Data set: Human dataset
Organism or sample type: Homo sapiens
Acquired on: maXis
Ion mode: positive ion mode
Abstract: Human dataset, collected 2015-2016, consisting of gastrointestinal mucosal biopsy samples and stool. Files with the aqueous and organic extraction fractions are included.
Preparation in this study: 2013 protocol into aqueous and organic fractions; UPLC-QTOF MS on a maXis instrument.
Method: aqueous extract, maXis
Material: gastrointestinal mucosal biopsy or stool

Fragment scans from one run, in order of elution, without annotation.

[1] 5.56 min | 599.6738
102.0656:67 120.0791:17 124.0782:41 129.1007:25 133.0832:100 144.0741:42 146.0914:23 155.0961:21 166.0869:42 168.1028:17 177.1094:86 188.1003:35 221.1349:45 266.1524:18

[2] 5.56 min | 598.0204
102.0654:59 110.0689:10 120.0765:11 124.0796:31 129.0988:22 133.0840:100 144.0739:29 146.0924:22 155.0954:18 166.0858:22 177.1103:38 210.1090:9 221.1353:20 265.1634:11

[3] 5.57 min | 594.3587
102.0660:63 110.0710:14 111.0720:10 120.0800:14 124.0790:27 129.1015:24 131.0688:17 133.0847:100 134.0884:10 144.0740:19 146.0916:27 155.0964:14 166.0869:12 177.1101:65

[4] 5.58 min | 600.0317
102.0670:42 110.0699:18 124.0790:22 129.0998:24 133.0854:100 136.0751:25 144.0746:27 146.0932:24 155.0970:22 166.0887:19 177.1109:79 188.1020:16 221.1354:23 265.1620:14

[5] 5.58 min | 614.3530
102.0665:14 110.0719:12 120.0799:17 124.0803:22 129.1007:20 133.0842:100 144.0755:42 146.0918:15 166.0896:23 175.0937:14 177.1110:44 188.0990:15 190.1186:14 221.1367:26

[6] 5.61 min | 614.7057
102.0655:50 111.0700:18 124.0790:23 129.1001:27 133.0841:100 144.0771:29 146.0928:17 155.0974:13 166.0874:23 177.1109:56 199.1227:14 221.1364:14 265.1637:13 569.3053:13

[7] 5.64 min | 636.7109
102.0652:20 110.0696:36 120.0790:44 124.0777:25 129.1010:42 133.0847:100 136.0767:18 144.0750:16 155.0971:20 166.0863:23 177.1097:53 185.0925:25 185.1640:19 221.1336:34

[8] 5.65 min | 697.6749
120.0790:42 129.0990:27 136.0735:95 147.1109:19 201.0836:18 247.1035:63 248.1564:35 258.1056:18 265.1148:100 275.0981:59 282.1410:19 332.1193:29 403.1554:17 446.2549:52

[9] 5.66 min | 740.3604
102.0531:57 120.0786:32 129.0628:43 129.1006:32 130.0836:19 136.0730:100 159.0732:21 187.0690:32 247.1043:22 248.1556:45 258.1042:81 265.1134:21 446.2546:65 447.2581:22

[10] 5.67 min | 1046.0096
120.0788:25 129.0993:38 136.0735:28 155.0785:22 185.0905:11 195.1111:16 216.1336:12 230.1095:16 245.0704:14 248.1575:15 265.1135:14 330.1746:12 446.2572:39 1046.0077:100

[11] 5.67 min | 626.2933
110.0682:12 120.0802:13 129.1006:24 133.0828:16 136.0712:10 159.0945:7 177.1113:7 187.0669:8 189.0835:9 478.9843:10 541.0060:18 559.0092:10 623.0259:100 624.0277:39

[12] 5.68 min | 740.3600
102.0525:51 120.0784:46 129.0634:53 129.0993:41 136.0733:99 147.1107:20 159.0753:26 187.0672:43 201.0825:21 247.1040:39 248.1561:50 258.1050:100 265.1152:24 446.2554:52

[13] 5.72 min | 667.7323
102.0662:8 110.0676:6 120.0779:7 124.0792:10 129.0989:23 133.0834:16 136.0730:6 146.0918:8 177.1094:14 187.1040:6 212.1022:6 540.0033:7 622.0245:100 623.0280:11

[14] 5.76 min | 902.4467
120.0794:26 129.1007:77 136.0744:37 157.0993:22 159.0891:22 183.1477:27 242.1125:100 341.1807:59 407.1943:41 470.2247:35 541.2566:51 542.2620:23 612.2943:29 683.3300:31

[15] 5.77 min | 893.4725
110.0702:28 120.0804:31 129.1018:100 136.0742:43 209.0878:30 217.0798:30 226.1170:33 227.1722:35 231.0977:20 240.1324:25 315.1620:24 326.2425:41 643.3594:22 644.3588:20

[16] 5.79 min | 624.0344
331.9521:2 393.9686:4 413.9745:2 455.9860:2 475.9925:4 477.9885:5 540.0052:13 558.0149:4 622.0291:100 624.0329:3

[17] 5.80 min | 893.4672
120.0788:42 129.1009:100 136.0728:40 167.0800:34 171.1084:26 186.0871:23 199.1053:27 199.1817:26 209.0855:22 226.1189:38 243.1426:26 315.1611:51 339.2024:26 643.3657:22

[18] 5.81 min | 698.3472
104.0523:21 110.0716:19 120.0801:81 129.1011:36 136.0742:15 201.1215:23 206.0998:50 207.1125:15 233.1641:15 235.1158:37 251.1195:100 252.1222:21 279.1143:30 628.3062:22

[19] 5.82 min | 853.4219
110.0689:58 120.0818:50 129.1015:100 136.0740:97 159.0918:37 166.0849:42 169.0972:34 171.1459:91 183.1458:33 199.1427:88 227.0697:35 235.1152:30 253.1199:44 624.3018:30

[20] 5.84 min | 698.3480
104.0538:23 110.0701:27 120.0795:100 129.1012:58 136.0748:28 169.0969:26 199.1057:23 201.1212:25 206.0987:52 213.0846:21 226.1525:22 235.1172:32 251.1198:60 279.1124:24

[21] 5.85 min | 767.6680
102.0515:30 110.0704:40 120.0792:54 129.1013:100 136.0743:46 186.1219:42 187.1442:18 195.1097:17 197.1277:17 200.1373:24 213.0823:18 226.1176:16 373.1877:16 527.2852:17

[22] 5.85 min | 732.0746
110.0712:36 120.0802:62 129.1017:100 130.1037:38 136.0744:82 155.0816:34 173.1266:26 186.0871:29 195.1130:31 201.1206:42 215.1382:28 243.1414:28 312.1545:26 447.2315:32

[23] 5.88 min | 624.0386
393.9715:2 455.9910:2 475.9957:3 477.9920:5 540.0098:14 558.0199:4 622.0345:100 624.0367:3

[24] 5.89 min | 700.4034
110.0735:34 120.0828:43 129.1036:81 130.0516:27 147.0784:39 201.1272:24 217.0854:54 229.1226:21 242.1883:23 243.1395:30 245.0824:100 358.1679:26 359.1709:26 456.2906:29

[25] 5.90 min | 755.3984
102.0561:23 110.0729:60 120.0823:100 129.1041:83 136.0780:26 159.0950:22 183.1522:20 185.1673:23 199.1100:23 201.1260:25 228.1361:30 235.1197:19 237.1336:20 245.0795:24

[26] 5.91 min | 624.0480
393.9783:4 413.9864:2 415.9814:3 455.9969:3 476.0029:3 477.9988:6 540.0182:12 558.0289:4 622.0436:100 624.0488:2

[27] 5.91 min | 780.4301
102.0562:11 104.0550:12 110.0733:15 120.0825:100 129.1039:80 136.0778:18 155.0830:13 159.0936:13 186.0885:11 186.1258:15 201.1255:11 231.1262:12 233.1685:12 267.1539:12

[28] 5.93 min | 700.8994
101.0716:26 102.0549:27 110.0703:31 120.0819:82 129.1034:100 130.0547:22 136.0780:69 147.0769:30 159.0912:56 201.1250:41 213.0877:29 217.0864:31 226.1546:22 245.0795:39

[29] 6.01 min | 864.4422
110.0703:42 120.0799:76 129.1016:100 130.0636:32 136.0744:33 159.0902:75 160.0911:17 170.0567:21 199.0688:16 199.1053:17 215.1379:18 217.0813:20 226.1168:17 243.1325:15

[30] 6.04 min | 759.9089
110.0704:37 120.0789:62 129.1015:100 136.0743:43 141.0997:67 159.0884:43 173.1286:19 183.1443:19 201.1213:21 227.1000:19 231.1214:23 244.0882:19 256.1364:19 654.3598:23

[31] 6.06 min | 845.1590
110.0708:61 120.0791:60 129.0650:35 129.1023:100 130.1036:24 136.0745:58 157.0966:22 169.0973:22 199.1086:23 209.1009:43 217.1321:27 226.1193:27 231.0977:25 240.1324:22

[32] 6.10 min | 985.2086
101.0714:42 102.0558:30 120.0794:39 129.1001:100 136.0735:61 159.0898:39 171.1119:45 201.0877:35 204.0848:28 213.0851:30 226.1164:35 429.2240:34 462.2627:38 862.4496:28

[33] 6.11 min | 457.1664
103.0555:10 117.0686:14 167.0848:13 181.0994:8 182.0967:16 210.0905:10 211.1098:33 220.1132:5 222.1002:6 238.1213:100 239.1248:15 250.1232:6 268.1319:60 269.1339:14

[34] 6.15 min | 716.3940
102.0558:24 110.0701:32 120.0798:44 129.1006:100 136.0748:44 143.0774:18 155.0807:24 159.0912:48 167.0792:19 187.1420:19 226.1154:22 230.1084:20 240.0916:20 243.1324:21

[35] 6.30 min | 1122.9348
104.0514:20 120.0798:100 153.1019:27 191.1176:18 201.1042:44 217.0812:19 229.0989:47 230.1108:22 341.1436:45 376.1675:66 489.2521:29 898.4587:18 971.9959:21 972.5001:21

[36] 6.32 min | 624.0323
331.9519:2 393.9681:4 413.9750:3 415.9724:2 455.9865:3 475.9921:4 477.9883:8 540.0051:15 558.0157:5 622.0291:100 624.0324:2

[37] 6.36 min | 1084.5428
120.0793:39 129.1005:100 136.0736:23 187.1064:25 215.1371:18 217.1006:17 228.1688:31 231.1672:23 233.1669:15 240.1323:16 243.1362:19 244.0920:25 261.0902:17 356.2302:21

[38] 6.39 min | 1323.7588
110.0694:30 120.0788:44 129.1004:100 201.1218:32 215.1034:48 228.1663:49 233.1643:38 243.1305:35 259.1087:30 356.2295:41 357.1761:34 390.1993:48 730.8887:32 731.8879:31

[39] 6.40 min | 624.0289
331.9496:2 393.9676:3 413.9723:2 415.9692:3 455.9828:3 475.9881:3 477.9848:6 540.0010:12 558.0110:5 622.0248:100 624.0294:2

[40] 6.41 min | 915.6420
104.0515:19 110.0694:29 120.0788:69 129.1000:100 136.0743:32 159.0901:34 187.1060:24 201.1171:20 215.1357:16 233.1627:20 240.1320:17 243.1322:16 258.1378:16 357.1660:17

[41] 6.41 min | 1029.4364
115.0849:30 120.0792:71 129.1001:83 136.0732:76 159.0894:58 201.1026:35 213.0840:64 217.0797:56 226.1160:100 230.1079:33 242.1103:36 270.1068:51 341.1454:37 376.1645:36

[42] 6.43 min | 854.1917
102.0532:12 110.0695:37 120.0788:55 129.1002:100 136.0738:35 159.0901:20 166.0839:16 186.1214:14 187.1037:12 226.1143:12 229.1157:14 235.1029:13 240.1309:14 243.1307:12

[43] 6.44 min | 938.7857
110.0696:36 120.0789:55 129.1008:100 130.0636:23 136.0737:86 159.0889:60 171.1106:21 198.1204:19 201.1205:20 213.0833:30 215.1365:26 216.0940:19 226.1159:48 412.2156:18

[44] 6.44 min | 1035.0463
102.0539:16 110.0696:14 120.0789:20 129.1003:100 130.0623:15 136.0736:38 159.0894:58 187.1410:12 201.1216:13 213.0835:19 226.1171:36 230.1113:12 240.1310:14 270.1027:11

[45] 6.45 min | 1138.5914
110.0698:32 120.0770:32 129.0997:100 136.0742:62 155.1133:28 169.0982:33 169.1290:26 186.1208:38 229.1154:39 240.1289:26 243.1302:27 259.0869:42 284.1593:27 950.0332:27

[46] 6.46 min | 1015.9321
101.0687:24 110.0687:28 120.0779:89 129.0992:100 136.0728:76 159.0876:36 186.1189:32 201.1194:28 215.1351:24 226.1141:33 237.1281:40 350.2123:30 672.8098:30 716.4293:23

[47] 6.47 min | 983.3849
110.0694:45 120.0787:52 129.0993:100 136.0727:68 159.0876:73 171.1096:23 173.1247:29 187.1371:23 201.1182:34 215.1325:21 226.1147:52 228.1284:24 245.1265:23 270.1029:22

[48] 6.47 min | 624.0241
393.9643:3 413.9698:2 455.9799:3 475.9857:3 477.9814:5 539.9982:12 558.0073:4 622.0217:100 624.0261:2

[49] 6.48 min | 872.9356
104.0507:16 110.0694:35 120.0788:26 129.0997:100 136.0730:31 171.1095:20 173.1242:14 201.1183:18 215.1342:14 217.0768:14 231.1148:14 240.1296:16 242.1819:13 259.0865:13

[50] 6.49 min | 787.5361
102.0530:18 110.0695:39 120.0786:38 129.1006:100 136.0746:41 159.0886:15 173.1267:21 186.1228:15 187.0704:12 187.1422:13 201.1226:15 215.1353:19 226.1147:12 240.1318:18

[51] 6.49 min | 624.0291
393.9670:4 413.9712:2 415.9687:2 455.9838:3 475.9889:3 477.9866:5 540.0023:12 558.0113:4 622.0261:100 624.0302:2

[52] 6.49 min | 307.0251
117.0672:13 124.9958:13 129.0681:25 158.9736:100 159.9739:21 160.9713:57 191.0852:21 212.0356:31 214.0327:9 236.0623:9 245.9959:8 257.0928:9 261.0148:8 276.0378:9

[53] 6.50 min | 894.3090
102.0527:18 120.0793:42 129.1004:100 136.0739:31 159.0882:17 199.1048:22 201.1215:18 215.1361:19 225.0946:25 226.1144:19 227.0997:20 243.1343:16 356.1429:18 380.1406:20

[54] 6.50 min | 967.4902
102.0537:25 110.0691:27 120.0776:98 129.1007:100 136.0730:83 171.1075:25 187.1041:29 213.0867:33 217.0778:25 223.1068:27 225.0961:24 243.1427:26 259.0974:27 330.1251:26

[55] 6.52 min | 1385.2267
110.0726:59 120.0817:82 129.1049:76 136.0770:92 189.1253:52 219.1172:40 284.1286:100 355.2053:42 369.2177:36 656.6023:39 684.6285:46 685.1301:35 731.1508:35 913.1603:43

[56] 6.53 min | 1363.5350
101.0728:25 120.0829:100 129.1042:56 136.0768:54 185.0938:30 189.1260:35 226.1213:29 284.1277:91 628.7492:29 631.8389:33 684.8792:25 685.1198:42 730.9075:25 973.8826:27

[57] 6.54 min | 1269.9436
102.0537:33 110.0717:44 120.0817:87 129.1031:100 136.0761:78 185.1310:28 189.1247:44 201.1233:32 216.0970:36 226.1573:28 284.1258:38 350.2221:29 678.1373:27 730.9003:26

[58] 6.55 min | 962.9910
102.0539:38 120.0817:76 129.1020:100 136.0762:65 195.1153:24 212.1038:27 215.1412:30 216.1013:29 225.0984:43 226.0859:25 243.1404:37 259.1086:22 356.1475:26 716.4526:23

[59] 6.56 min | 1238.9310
110.0713:34 120.0821:100 129.1028:67 136.0758:67 143.1160:32 191.1185:28 226.1216:27 226.1575:26 240.1014:24 284.1275:58 397.2143:23 631.8397:25 656.3473:23 685.1219:40

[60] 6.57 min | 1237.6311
102.0538:21 110.0697:31 120.0792:100 129.1004:88 136.0736:57 173.1264:18 189.1231:22 191.1160:22 226.1158:20 266.1552:20 284.1231:48 397.2026:26 656.5955:28 912.8104:20
